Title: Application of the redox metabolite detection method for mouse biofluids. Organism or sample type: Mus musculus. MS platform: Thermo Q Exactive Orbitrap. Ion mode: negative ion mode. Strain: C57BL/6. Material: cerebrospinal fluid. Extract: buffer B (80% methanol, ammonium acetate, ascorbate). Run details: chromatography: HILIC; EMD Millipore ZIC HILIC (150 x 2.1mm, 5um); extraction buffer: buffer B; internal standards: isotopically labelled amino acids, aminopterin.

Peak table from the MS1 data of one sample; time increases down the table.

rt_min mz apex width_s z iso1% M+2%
15.25 96.009 2.2e4 57 - - -
15.25 154.088 1.9e4 12 - - -
15.27 122.968 1.2e5 80 - - -
15.27 225.150 1.9e4 17 - - -
15.30 260.929 2.4e4 4 - - -
15.30 165.997 2.3e4 38 - - -
15.30 125.061 2.0e4 32 - - -
15.30 234.159 1.9e4 5 - - -
15.30 125.025 1.9e4 38 - - -
15.32 151.040 1.1e5 211 - - -
15.32 223.134 2.2e4 9 - - -
15.32 163.113 1.9e4 11 - - -
15.35 168.013 2.4e4 36 - - -
15.35 125.900 2.3e4 21 - - -
15.35 170.997 2.3e4 29 - - -
15.35 221.183 1.9e4 6 - - -
15.37 117.019 1.5e5 62 - - -
15.37 96.978 7.2e4 23 - - -
15.37 87.009 6.0e4 361 - - -
15.37 362.856 2.3e4 9 - - -
15.37 134.973 2.1e4 30 - - -
15.40 238.889 2.7e4 21 - - -
15.42 306.898 2.4e4 4 - - -
15.42 86.025 2.0e4 27 - - -
15.42 134.986 2.0e4 17 - - -
15.47 100.986 1.7e5 9 - - -
15.47 166.055 7.1e4 213 - - -
15.47 306.986 2.9e4 3 - - -
15.47 350.871 2.7e4 11 - - -
15.47 352.895 2.2e4 9 - - -
15.47 360.889 2.0e4 9 - - -
15.47 151.077 1.9e4 9 - - -
15.50 161.046 2.6e4 72 - - -
15.53 94.993 1.8e5 26 - - -
15.53 80.965 1.1e5 26 - - -
15.53 127.004 2.5e4 50 - - -
15.55 93.019 2.8e4 11 - - -
15.58 280.905 3.5e4 53 - - -
15.58 182.956 2.0e4 65 - - -
15.60 101.061 1.5e5 272 - - -
15.60 95.980 1.0e5 106 - - -
15.60 166.041 3.4e4 122 - - -
15.60 122.033 2.8e4 95 - - -
15.60 220.937 2.8e4 8 - - -
15.60 96.985 2.5e4 106 - - -
15.60 112.041 2.4e4 12 - - -
15.60 238.128 1.9e4 8 - - -
15.63 134.048 4.2e4 27 - - -
15.63 113.025 3.0e4 30 - - -
15.63 298.047 2.9e4 6 - - -
15.63 155.072 2.3e4 101 - - -
15.63 249.171 2.1e4 6 - - -
15.63 159.103 2.0e4 36 - - -
15.65 117.019 1.6e5 14 - - -
15.65 350.870 3.0e4 3 - - -
15.65 251.948 2.0e4 8 - - -
15.73 188.955 2.6e4 41 - - -
15.73 141.056 2.2e4 45 - - -
15.78 246.930 9.4e4 268 - - -
15.78 286.923 2.5e4 8 - - -
15.78 166.958 2.4e4 78 - - -
15.78 221.118 2.2e4 4 - - -
15.78 362.855 2.0e4 4 - - -
15.85 166.023 2.0e4 33 - - -
15.85 414.846 1.9e4 27 - - -
15.88 207.139 2.2e4 21 - - -
15.90 197.958 2.2e4 69 - - -
15.90 170.997 1.9e4 20 - - -
15.93 92.025 2.6e4 15 - - -
15.93 251.948 1.9e4 6 - - -
15.95 129.092 1.2e5 81 - - -
15.95 74.991 6.2e4 83 - - -
15.95 134.048 4.6e4 57 - - -
15.98 394.966 1.6e5 12 - - -
15.98 80.965 1.1e5 80 - - -
15.98 93.019 2.7e4 9 - - -
15.98 154.088 2.3e4 81 - - -
15.98 234.933 2.0e4 11 - - -
16.00 235.954 2.4e4 15 - - -
16.00 187.061 2.4e4 14 - - -
16.00 112.041 2.1e4 26 - - -
16.00 211.134 2.1e4 66 - - -
16.00 125.097 2.0e4 11 - - -
16.00 388.855 1.9e4 4 - - -
16.02 395.969 2.9e4 6 - - -
16.03 96.977 6.3e4 6 - - -
16.03 434.844 1.9e4 5 - - -
16.05 168.013 2.5e4 48 - - -
16.08 128.036 1.8e5 80 - - -
16.08 117.019 1.4e5 39 - - -
16.08 220.147 3.4e4 9 - - -
16.08 117.056 2.5e4 160 - - -
16.08 316.894 2.2e4 12 - - -
16.08 86.025 2.1e4 21 - - -
16.10 110.025 1.4e5 101 - - -
16.13 297.153 3.8e4 6 - - -
16.13 125.024 1.9e4 24 - - -
16.13 126.020 1.9e4 17 - - -
16.15 288.895 2.2e4 3 - - -
16.18 256.891 2.9e4 24 - - -
